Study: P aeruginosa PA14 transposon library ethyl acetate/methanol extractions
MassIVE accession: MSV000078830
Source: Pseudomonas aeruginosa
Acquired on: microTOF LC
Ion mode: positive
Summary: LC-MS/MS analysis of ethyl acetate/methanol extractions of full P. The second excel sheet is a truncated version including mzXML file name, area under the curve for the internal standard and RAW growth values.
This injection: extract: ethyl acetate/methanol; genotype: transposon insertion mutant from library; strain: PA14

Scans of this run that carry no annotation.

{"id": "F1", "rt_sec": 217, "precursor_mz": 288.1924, "m_z": [288.1963,270.1871,159.0664,286.1784,198.0915,175.0644,272.1594,188.0691,172.0759,271.1878,158.0564,160.0691,185.0749,183.0689,184.0689,162.0480,199.0990,186.0765,156.0860,176.0694,120.0386,116.0498,130.0677,187.0564,146.0604,270.9296,228.1454,161.0515], "h": [100.0,64.3,48.4,40.8,30.7,24.7,18.7,16.1,15.3,13.7,13.3,12.9,12.9,12.0,12.0,10.4,9.6,9.4,9.2,8.4,7.6,7.0,7.0,6.8,6.4,6.4,6.2,6.0]}

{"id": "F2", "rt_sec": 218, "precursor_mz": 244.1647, "m_z": [159.0676,173.0809,172.0788,146.0578,186.0883,175.0625,158.0585,242.1550,185.0817,160.0696,162.0602,174.0581,184.0732,130.0655], "h": [100.0,16.4,12.2,12.0,11.0,9.3,9.2,8.7,8.2,7.1,6.8,5.5,5.5,5.4]}

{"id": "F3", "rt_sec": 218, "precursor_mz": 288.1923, "m_z": [288.1939,159.0671,286.1797,198.0905,184.0714,270.1820,175.0625,186.0829,172.0716,271.1857,176.0682,185.0845,162.0531,189.0794,158.0577,214.1279,147.0668,156.0817,173.0779,196.0759,201.0789,272.1582,199.0953,163.0637,183.0704,134.0501,188.0675,227.1161], "h": [100.0,58.4,50.7,39.9,28.5,27.9,24.6,22.4,21.6,15.0,14.5,13.4,12.0,12.0,10.9,10.6,10.1,9.7,9.7,9.1,9.1,9.1,8.7,8.6,7.9,6.8,6.6,5.9]}

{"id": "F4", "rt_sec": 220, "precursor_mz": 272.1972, "m_z": [159.0686,270.1843,172.0724,184.0756,185.0806,160.0716,173.0819,186.0900,147.0656,168.0785,175.0566,177.0416,120.0734,130.0582,202.1105,145.0490,158.9607,146.0590,176.0656,162.0640,259.0493,259.1519], "h": [100.0,92.8,58.1,51.8,32.3,31.9,18.6,18.6,16.6,13.8,9.1,7.1,5.5,5.3,5.0,4.9,4.8,4.4,4.4,4.1,4.1,4.1]}

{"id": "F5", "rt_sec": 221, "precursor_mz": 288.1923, "m_z": [288.1961,159.0691,270.1862,286.1799,198.0896,175.0649,172.0767,186.0829,158.0575,184.0699,183.0619,188.0679,147.0672,162.0538,271.1873,189.0771,214.1238,221.9205,163.0555,201.0788,240.1310,176.0654,174.0488,83.9056,185.1991,160.0740,242.1539,272.1897], "h": [100.0,37.8,34.0,28.7,24.3,20.2,13.3,11.9,11.5,10.9,10.2,9.7,8.3,7.6,6.5,6.3,5.8,5.8,5.4,5.4,5.4,5.1,4.9,4.7,4.6,4.4,4.2,4.2]}

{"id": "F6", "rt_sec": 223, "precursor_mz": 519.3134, "m_z": [260.1634,261.1669,258.1485,262.1681,435.0724,366.9716,159.0625,183.0714,240.0324,236.1573,325.3524,259.1521,417.9601,405.3127,366.0807,385.0906,323.1601,451.9316], "h": [100.0,26.0,15.8,9.3,6.3,6.1,5.9,5.6,5.6,5.0,5.0,4.8,4.8,4.6,4.5,4.5,4.3,4.3]}

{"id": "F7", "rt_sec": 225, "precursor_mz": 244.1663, "m_z": [244.1698,159.0672,172.0791,184.0766,175.0647,173.0858,160.0704,242.1545,186.0612,168.0749,153.0560,147.0673,185.0813,176.0658,189.0619,144.0528,100.9925,121.0496,145.0567,146.0641,128.0453,161.0676,228.0490], "h": [100.0,58.0,14.1,14.1,13.3,10.3,9.3,8.1,6.5,6.2,5.9,5.0,5.0,4.9,3.7,3.6,3.2,3.1,3.1,2.9,2.8,2.8,2.5]}

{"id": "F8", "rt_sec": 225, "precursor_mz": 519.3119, "m_z": [260.1653,258.1508,261.1677,259.1446,328.8686,145.0798,294.0764,381.3722,292.1558,215.1739,432.2584,159.0676,183.0628,272.1899,323.1258], "h": [100.0,25.3,13.3,12.0,7.4,7.0,7.0,6.4,6.0,5.8,5.8,5.6,5.6,4.6,4.2]}

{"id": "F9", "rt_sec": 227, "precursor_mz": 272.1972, "m_z": [159.0669,270.1840,172.0752,184.0760,185.0807,186.0858,168.0844,146.0559,173.0778,198.0871,175.0665,160.0736,158.0551,187.0932,199.0936], "h": [100.0,89.8,50.0,46.6,37.1,17.8,8.1,7.7,7.6,6.7,5.1,4.3,4.2,4.2,4.2]}

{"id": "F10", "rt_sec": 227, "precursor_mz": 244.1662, "m_z": [244.1665,159.0669,172.0757,184.0716,160.0700,242.1521,147.0657,175.0592,185.0826,130.0616,168.0804,173.0787,190.0889,158.0601,186.0693,176.0717,222.1202,161.0758,170.0558], "h": [100.0,40.2,17.6,12.2,11.6,8.0,6.4,6.3,4.4,4.0,3.9,3.2,2.1,2.0,1.9,1.8,1.8,1.7,1.7]}

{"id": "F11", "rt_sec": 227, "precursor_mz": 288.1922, "m_z": [286.1791,159.0682,184.0748,160.0713,270.1842,198.0918,162.0577,175.0606,185.0728,172.0770,188.0711,174.0551,199.0904,226.1248,212.1036,186.0646,146.0544,173.0795,158.0581,116.0498,147.0719,202.0779,130.0689,176.0681,144.0452,133.0411,214.1223,189.0694], "h": [100.0,61.5,52.6,34.7,32.6,31.9,27.0,26.6,24.5,23.8,23.8,20.0,18.5,17.0,15.3,14.9,14.7,13.2,12.3,12.1,9.6,8.3,8.1,8.1,7.2,7.0,7.0,6.8]}

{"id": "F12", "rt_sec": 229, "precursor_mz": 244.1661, "m_z": [244.1686,159.0655,184.0747,242.1553,172.0735,185.0809,160.0708,175.0608,173.0808,198.0882,188.0693,144.0438,169.0892,186.0671,130.0639,174.0645,183.0668], "h": [100.0,34.5,34.3,20.9,19.5,15.0,9.3,7.7,6.0,4.9,3.6,2.0,2.0,1.8,1.7,1.5,1.4]}

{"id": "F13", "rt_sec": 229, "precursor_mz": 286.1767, "m_z": [286.1792,175.0621,159.0671,198.0927,183.0663,270.1865,158.0610,188.0672,284.2044,172.0770,184.0750,176.0715,185.0784,174.0511,162.0552,130.0702,160.0766,200.0707,240.1369,173.0754,226.1235,147.1448,180.0741,163.0594,186.0640,205.0758,224.8933,196.0940], "h": [100.0,48.2,44.6,37.8,27.4,23.9,20.3,18.5,16.2,15.3,15.0,11.1,11.1,10.9,10.7,9.7,9.7,9.1,8.9,7.3,6.9,6.3,6.1,5.8,5.8,5.8,5.8,5.4]}

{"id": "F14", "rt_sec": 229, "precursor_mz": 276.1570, "m_z": [274.1812,175.0621,159.0651,273.2030,176.0688,188.0774,276.1599,146.0600,174.0503,129.0572,178.0526,189.0884,120.0596,196.0315,96.0518,199.0956,160.0618,203.0907,214.1132,147.0624,232.9361,173.0865,202.0900,134.9447,158.0644,186.0631,160.9140,212.9173], "h": [100.0,69.1,34.7,30.2,20.4,16.4,14.3,12.6,11.4,10.9,10.7,10.2,9.7,7.8,7.6,7.6,7.4,7.1,7.1,6.7,6.7,6.4,6.4,6.2,5.7,5.7,5.5,5.5]}

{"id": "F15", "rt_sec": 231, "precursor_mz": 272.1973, "m_z": [159.0668,270.1856,184.0754,172.0733,185.0807,186.0875,173.0788,158.0572,160.0703,198.0874,168.0854,175.0625], "h": [100.0,99.9,80.3,46.0,44.4,20.3,18.1,11.9,11.9,7.3,6.8,6.8]}

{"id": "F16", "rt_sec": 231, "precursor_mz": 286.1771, "m_z": [159.0669,184.0746,198.0908,186.0858,162.0568,172.0726,175.0655,158.0624,226.1268,160.0723,212.1104,200.0680,270.1857,174.0542,254.1487,214.1229,199.0968,240.1344,188.0742,216.0959,185.0749,173.0697,177.0673,189.0796,211.0982,190.0327,83.0497,181.0848], "h": [100.0,83.5,79.8,38.6,31.4,30.3,30.0,28.2,27.1,22.1,19.7,18.9,17.0,16.2,15.7,14.6,14.1,14.1,13.0,12.5,12.0,10.6,10.4,10.1,10.1,8.8,8.5,8.5]}

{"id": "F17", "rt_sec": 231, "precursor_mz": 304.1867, "m_z": [286.1794,304.1839,287.1819,159.0669,174.0522,198.0908,184.0739,216.1288,176.0763,83.0845,117.0545,185.0736,168.0750,202.0746,158.0614,175.0618,178.0526,119.0699,142.0555,285.1647,130.0656,186.0546,206.0719,146.0642,212.1089,238.1304,132.0431,270.1747], "h": [100.0,23.1,17.9,14.0,12.8,12.8,10.3,9.8,9.1,8.9,8.9,8.4,7.5,7.5,7.2,7.2,7.0,6.8,6.5,6.5,6.3,6.3,6.3,6.1,6.1,6.1,5.8,5.8]}

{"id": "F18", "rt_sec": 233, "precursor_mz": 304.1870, "m_z": [286.1790,287.1862,159.0695,176.0704,304.1887,184.0760,146.0587,198.0930,186.0907,162.0494,175.0597,172.0674,188.0710,185.0867,177.0419,103.0503], "h": [100.0,21.2,16.9,13.9,13.3,9.7,8.6,7.6,6.6,6.3,6.0,5.4,5.2,5.0,4.9,4.3]}

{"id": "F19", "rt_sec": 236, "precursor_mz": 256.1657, "m_z": [159.0662,186.0586,172.0760,175.0604,188.0729,200.0814,162.0549,184.0755,173.0837,146.0565,199.0954,175.9579,204.1001,145.0491,160.0704,198.0894,234.9345,174.0522,189.0795,158.0563,91.0583,198.9156,161.0433], "h": [100.0,58.6,33.5,30.9,21.9,16.7,14.9,14.9,14.0,11.9,11.2,8.6,8.1,7.9,7.4,7.4,7.2,6.7,6.3,6.0,4.7,4.7,4.4]}

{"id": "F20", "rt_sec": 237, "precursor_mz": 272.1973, "m_z": [272.2010,159.0676,270.1854,184.0758,172.0746,185.0822,186.0902,173.0800,160.0713,175.0628,168.0778,198.0898,158.0612], "h": [100.0,31.7,31.4,29.7,18.1,8.4,6.3,5.1,4.3,3.2,2.6,2.0,1.3]}

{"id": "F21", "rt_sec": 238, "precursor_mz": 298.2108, "m_z": [159.0686,172.0752,184.0716,146.0643,97.0601,296.2120,196.0672,158.0602,199.0955,186.0765,173.0917,198.0984,285.0633,183.0630], "h": [100.0,61.9,39.5,15.3,11.0,11.0,10.7,10.3,9.3,7.8,7.5,7.1,7.1,6.8]}

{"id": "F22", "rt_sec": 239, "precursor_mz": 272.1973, "m_z": [159.0671,270.1856,172.0760,184.0767,185.0818,186.0893,175.0624,160.0732,173.0833,168.0818,158.0596,198.0889,183.0637], "h": [100.0,81.3,40.9,39.0,31.2,16.7,10.8,10.8,9.0,7.8,6.7,5.8,4.9]}

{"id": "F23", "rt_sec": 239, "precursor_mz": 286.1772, "m_z": [286.1785,159.0684,198.0909,184.0750,185.0816,162.0551,172.0758,175.0595,183.0682,158.0578,212.1060,146.0605,176.0667,188.0678,199.0999,156.0753,174.0469,160.0756,202.0810,214.1147,226.1239,284.1981,130.0630,186.0759,270.1890,147.0717,171.0693,210.0927], "h": [100.0,93.9,68.6,42.9,31.5,31.2,29.4,24.7,22.6,18.7,15.4,12.9,10.8,10.7,9.4,9.0,9.0,7.7,7.5,6.9,6.8,6.8,6.7,6.7,6.4,6.1,6.1,5.6]}

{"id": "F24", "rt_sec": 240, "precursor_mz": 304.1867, "m_z": [286.1809,159.0676,302.1723,175.0638,186.0539,176.0688,188.0643,287.1839,202.0868,198.1075,158.0606,280.1237,245.1055,184.0735,172.0661,189.0709,146.0690,185.0822,256.1428,160.0742,163.0558,218.0383,284.1709,145.0492,174.0523,196.0672,200.0681,130.0641], "h": [100.0,77.1,34.7,32.3,26.1,23.2,19.5,13.3,13.1,9.6,9.1,9.1,8.8,8.3,8.0,8.0,7.5,7.2,7.2,6.9,6.9,6.9,6.9,6.7,6.4,6.4,6.4,5.9]}

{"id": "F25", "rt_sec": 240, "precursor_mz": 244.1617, "m_z": [186.0618,159.0678,184.0908,160.0742,169.0516,130.0584,187.0517,172.0770,173.0782,175.0629,91.0523,209.0381,122.0655,242.1521], "h": [100.0,89.1,72.3,65.0,49.4,45.8,45.8,44.6,42.2,36.2,32.5,28.9,27.7,25.3]}

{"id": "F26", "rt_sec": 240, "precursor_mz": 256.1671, "m_z": [175.0631,186.0547,146.0593,159.0681,172.0759,184.0735,174.0532,189.0776,176.0707,188.0676,200.0759,147.0721,201.0792,149.0374,173.0855,110.9733,198.0828,202.0956,200.9165,158.0645,192.0714,215.0900,196.0672,244.0688,187.0649,142.0707,97.1041,105.0423], "h": [100.0,83.7,34.9,33.8,26.6,17.1,16.3,13.3,11.6,11.6,11.4,10.6,9.3,8.0,8.0,7.8,7.6,7.4,7.2,6.3,5.7,5.7,5.5,5.5,5.3,5.1,4.7,4.0]}

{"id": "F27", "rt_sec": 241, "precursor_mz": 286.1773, "m_z": [159.0667,198.0905,184.0763,172.0756,175.0626,162.0533,185.0810,188.0719,202.0842,146.0539,158.0608,199.0940,284.2058,176.0700,186.0755,147.0646,183.0698,174.0575,226.1201,270.1828,240.1408,212.1032,145.0505,173.0802,189.0777,187.0877,268.1684,130.0607], "h": [100.0,78.2,59.0,55.5,37.7,30.4,24.4,19.5,16.3,15.2,14.8,14.1,13.8,12.6,12.0,11.4,11.3,11.1,10.3,7.4,7.0,6.9,6.7,6.7,6.5,6.4,6.1,5.8]}

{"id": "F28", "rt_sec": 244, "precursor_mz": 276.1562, "m_z": [175.0619,274.1801,159.0691,188.0712,147.0663,273.2047,162.0580,178.0525,172.0732,176.0651,189.0761,174.0549,132.0411,173.0750,230.1162,186.0894,187.0951,202.0785,160.0560,105.0488,252.9538,133.0558,146.0603], "h": [100.0,69.9,35.9,16.8,16.3,13.5,12.7,12.1,10.5,9.2,9.1,8.8,7.8,7.4,6.9,5.1,4.8,4.8,4.5,4.3,4.3,4.1,4.1]}

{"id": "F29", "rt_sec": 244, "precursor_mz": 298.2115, "m_z": [159.0671,172.0792,145.0491,187.0951,186.0938,173.0781,212.1042,296.1983,256.1748,158.0599,200.1070,175.0638,161.0676,270.0385,199.1044,205.0757,201.1152,184.0560,210.0899,174.0942,146.0565,243.1633], "h": [100.0,76.8,40.3,34.3,26.8,24.5,23.6,21.3,19.9,17.6,16.7,14.8,13.0,13.0,12.0,11.6,11.1,10.6,10.6,10.2,8.8,8.8]}

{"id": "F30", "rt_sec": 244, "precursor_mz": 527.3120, "m_z": [270.1849,527.3149,272.1949,211.1292,225.9459,284.1922,169.0515,381.2635,294.9517,304.1521,275.1213,295.1159,358.1768,151.0047,258.1886,184.0647,378.7751,357.1905,237.1870,378.2171,260.1588,199.1044,298.1568,271.1626], "h": [100.0,31.9,27.7,15.3,12.1,12.1,11.7,11.1,10.7,10.4,9.8,9.8,9.8,9.4,9.4,8.8,8.8,8.5,7.8,7.2,6.5,6.2,6.2,4.6]}

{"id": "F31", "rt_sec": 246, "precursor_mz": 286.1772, "m_z": [286.1777,198.0900,159.0681,184.0746,175.0624,172.0753,158.0597,199.0973,162.0563,183.0675,160.0696,176.0689,188.0678,185.0796,186.0815,163.0573,146.0608,212.1048,240.1364,156.0808,226.1192,200.0713,174.0572,284.2024,173.0787,171.0630,268.1649,202.0860], "h": [100.0,70.6,58.7,50.6,41.9,28.6,22.3,21.7,16.6,15.6,14.7,14.7,14.6,11.4,10.9,10.5,10.0,9.4,8.5,8.3,6.7,6.6,6.5,6.1,5.6,5.6,5.5,5.1]}

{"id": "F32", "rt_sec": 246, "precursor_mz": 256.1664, "m_z": [186.0557,172.0751,159.0662,175.0619,184.0736,188.0688,147.0674,256.1675,130.0656,174.0573,146.0568,200.0698,201.0790,170.0973,185.0845,160.0740,226.1279,131.0488,118.0635,168.0741,167.0683,210.0806,132.0724,116.0498,187.0690,189.0838,216.0912,158.0563], "h": [100.0,68.4,64.8,54.1,46.9,24.5,23.0,21.2,20.9,16.7,16.4,14.6,13.1,12.5,11.3,10.2,10.2,9.6,9.3,9.3,9.0,9.0,8.7,8.4,8.4,7.8,7.8,7.5]}

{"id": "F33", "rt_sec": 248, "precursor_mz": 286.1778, "m_z": [286.1806,198.0906,159.0658,184.0749,175.0614,183.0669,172.0762,186.0601,158.0602,160.0712,199.0894,162.0536,188.0689,176.0710,147.0679,185.0804,240.1378,173.0791,174.0513,226.1220,284.1970,146.0602,200.0980,202.0877,130.0637,156.0738,163.0555,212.1044], "h": [100.0,56.8,52.0,44.9,26.3,17.6,15.5,15.3,15.0,13.2,10.5,10.0,10.0,9.6,9.1,8.2,8.2,7.8,7.7,7.6,7.2,7.0,5.4,5.1,4.9,4.5,4.4,4.4]}

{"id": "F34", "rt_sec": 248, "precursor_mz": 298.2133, "m_z": [159.0676,172.0776,160.0739,296.2007,81.0519,188.0640,199.0988,206.8869,198.0907,210.0923,183.0628,205.1120,247.1051,146.0557,130.0818,162.0722,173.0947,211.1168,185.0690,202.0925,214.1506,246.9648,170.0390,175.0964,225.1129,279.0043,228.1452], "h": [100.0,90.6,33.0,28.1,25.1,23.1,22.7,21.7,18.7,18.2,16.7,16.7,16.7,15.8,14.3,14.3,14.3,14.3,13.8,12.8,12.3,12.3,11.8,11.8,11.3,10.8,9.4]}

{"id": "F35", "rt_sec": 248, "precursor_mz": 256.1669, "m_z": [256.1701,184.0756,175.0611,186.0559,147.0673,188.0727,146.0600,159.0665,185.0802,172.0741,174.0536,130.0655,199.0648,185.2165,198.0982,133.0483,160.0784,200.0748,183.0628,106.0637,119.0698,173.0845,189.0794,238.1105,202.0887,216.1098,252.9508,167.0682], "h": [100.0,81.9,65.2,59.0,41.3,41.0,38.2,38.0,30.7,27.6,14.9,8.9,8.2,7.4,7.4,7.3,7.3,6.9,6.7,6.5,6.5,6.0,5.2,5.2,5.0,5.0,4.8,4.7]}

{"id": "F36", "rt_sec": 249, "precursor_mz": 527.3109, "m_z": [270.1849,260.1659,272.2043,271.1879,357.1909], "h": [100.0,11.2,10.6,7.5,5.4]}

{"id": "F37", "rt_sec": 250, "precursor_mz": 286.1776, "m_z": [286.1815,159.0670,198.0917,184.0746,172.0753,175.0633,158.0580,183.0685,162.0531,188.0698,284.2014,185.0833,160.0723,212.1034,199.0948,176.0707,202.0825,186.0800,226.1207,174.0569,146.0601,240.1396,171.0665,130.0638,170.0652,196.0771,201.0772,156.0783], "h": [100.0,63.1,56.8,52.9,23.5,22.4,18.5,15.6,15.1,13.2,12.7,12.7,12.3,11.5,11.3,10.0,8.4,8.1,8.0,6.8,6.7,5.8,5.6,4.5,4.3,4.3,4.3,4.1]}

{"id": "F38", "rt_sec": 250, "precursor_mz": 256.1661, "m_z": [186.0549,159.0665,175.0642,146.0564,172.0749,160.0725,200.0722,174.0564,162.0529,158.0593,188.0727,209.0746,216.9352,129.1005,115.0493,184.0690,133.0522,134.0575,173.0820,212.1365,119.0628,252.9507,147.0672,185.0777], "h": [100.0,73.0,61.0,29.5,21.1,19.2,13.8,10.1,9.5,8.1,7.4,7.4,6.8,6.6,6.4,6.4,6.2,6.0,5.6,5.6,5.4,5.2,5.0,4.5]}

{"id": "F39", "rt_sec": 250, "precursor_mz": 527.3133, "m_z": [270.1843,272.2020,527.3200,260.1612,271.1873,381.2625,382.2563,323.9855,357.1989,369.2706,127.0806,292.0685,128.1030,258.1934,303.0745,186.0763,221.1046,262.1672,365.0447,198.2507,259.1828,286.1769,160.0740,437.1888], "h": [100.0,27.6,27.0,18.9,17.2,13.9,9.8,7.3,7.1,6.5,6.4,6.2,6.0,5.8,5.4,5.2,5.2,5.2,5.2,5.0,5.0,5.0,4.4,4.4]}

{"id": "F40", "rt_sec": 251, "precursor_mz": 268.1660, "m_z": [184.0752,185.0816,159.0667,172.0757,186.0891,168.0799,198.0887], "h": [100.0,41.5,32.0,23.8,13.0,10.3,10.3]}

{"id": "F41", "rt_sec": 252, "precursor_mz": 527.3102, "m_z": [270.1855,357.1807,211.1296,272.1971,271.1809,379.2336,228.0390,185.0082,404.9402,184.0730,258.1881,501.1727,525.3101,237.0001,183.1057,406.2881,437.1884,423.4900,113.0954,313.1436,185.0862], "h": [100.0,17.0,11.8,11.8,8.5,8.1,7.5,7.0,6.6,6.2,6.2,6.2,6.2,6.0,5.6,5.4,5.4,4.8,4.3,4.3,4.1]}

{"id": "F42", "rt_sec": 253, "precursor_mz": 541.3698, "m_z": [270.1852,272.2016,271.1881,286.1747,185.0824,273.1981,339.0720], "h": [100.0,79.9,22.7,7.8,7.2,6.8,4.3]}

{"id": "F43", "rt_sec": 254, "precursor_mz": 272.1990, "m_z": [272.2023,159.0676,270.1869,184.0755,172.0756,185.0823,173.0805,160.0715,186.0884,168.0798,175.0609,198.0903], "h": [100.0,44.9,42.2,31.0,22.0,12.4,6.2,6.0,5.1,3.8,2.7,2.3]}

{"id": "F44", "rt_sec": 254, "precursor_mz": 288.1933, "m_z": [288.1967,159.0674,286.1795,175.0627,198.0917,184.0755,172.0753,162.0536,186.0854,160.0696,185.0827,158.0598,199.0976,183.0672,173.0790,240.1430,188.0722,176.0689,202.0810,146.0602,270.1828,214.1208,187.0915,212.1049,147.0676,171.0732,174.0556,226.1232], "h": [100.0,36.5,24.8,16.4,12.0,11.6,10.7,9.6,9.4,5.5,5.3,4.1,3.9,3.7,3.3,3.2,2.9,2.7,2.4,2.4,2.4,2.0,2.0,1.9,1.9,1.9,1.7,1.7]}

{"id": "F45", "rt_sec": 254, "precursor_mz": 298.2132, "m_z": [298.2175,159.0648,172.0747,184.0733,198.0919,160.0707,173.0803,212.1088,296.2039,224.1101,130.0729,196.0721,199.0888,240.1313,200.0860,225.0653,174.0705,183.0543,217.0762,145.0491,188.0729,205.0757,175.0628,210.0945,227.1053,146.0565,214.1258,211.0796], "h": [100.0,30.4,29.8,12.1,9.8,8.5,6.5,6.5,5.4,3.7,3.4,3.4,3.2,3.2,3.1,3.1,3.0,3.0,3.0,2.9,2.9,2.8,2.7,2.7,2.7,2.6,2.6,2.3]}

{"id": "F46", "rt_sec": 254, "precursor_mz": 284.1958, "m_z": [198.0912,184.0748,159.0681,172.0760,186.0556,158.0602,212.1066,185.0816,175.0604,188.0681,226.1259,162.0553,183.0716,174.0576,199.0965,176.0668,146.0590,254.1570,202.0855,156.0779,200.0740,160.0744,177.0418,173.0824,227.1259,155.0760,170.0595,130.0583], "h": [100.0,91.4,85.4,43.7,32.0,25.5,25.5,23.0,20.0,18.6,17.8,14.1,14.1,13.6,13.4,10.2,9.9,8.6,8.3,8.0,7.9,6.9,6.6,6.2,5.9,5.8,5.4,5.1]}

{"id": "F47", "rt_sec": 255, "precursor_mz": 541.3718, "m_z": [270.1842,272.2017,271.1841,273.2071], "h": [100.0,84.5,15.8,9.5]}

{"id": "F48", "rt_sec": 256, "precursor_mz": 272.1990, "m_z": [272.2026,159.0684,270.1868,184.0760,172.0757,185.0823,173.0809,186.0898,160.0716,198.0916,168.0800,175.0623], "h": [100.0,37.1,35.4,21.6,19.0,11.2,5.1,4.4,3.8,2.2,2.1,1.8]}

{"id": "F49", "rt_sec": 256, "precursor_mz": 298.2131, "m_z": [298.2163,172.0762,159.0683,173.0796,296.2050,160.0743,210.0874,212.1064,146.0619,184.0822,188.0732,200.1133,118.0637,196.0941,158.0646,162.0509,174.0777,194.9933,223.0905,163.0559,280.2947,79.0504,130.0633,201.0793,203.0546,175.0595,178.0358,162.2052], "h": [100.0,59.9,58.1,19.6,17.5,9.2,7.4,6.7,6.3,6.2,5.8,5.6,5.2,5.0,4.2,4.0,4.0,3.9,3.9,3.8,3.8,3.4,3.4,3.3,3.2,2.9,2.9,2.8]}

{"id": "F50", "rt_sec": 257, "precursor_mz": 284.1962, "m_z": [198.0922,184.0766,159.0664,172.0758,183.0666,186.0584,162.0538,175.0616,199.0961,158.0605,185.0841,160.0726,212.1058,240.1361,176.0706,174.0576,146.0568,268.1668,202.0857,180.0840,226.1254,188.0738,197.0862,210.0940,196.0796,168.0808,132.0454,166.0649], "h": [100.0,89.6,74.4,41.3,38.4,35.5,33.8,32.0,24.8,24.5,24.3,23.3,21.8,21.6,15.4,14.0,12.6,12.2,11.6,8.9,8.9,8.8,8.8,8.0,7.9,7.7,7.5,7.4]}

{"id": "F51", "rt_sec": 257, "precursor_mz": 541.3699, "m_z": [270.1854,272.2006,271.1885,273.2053,185.0882,286.1867], "h": [100.0,65.9,16.4,7.6,5.3,4.4]}
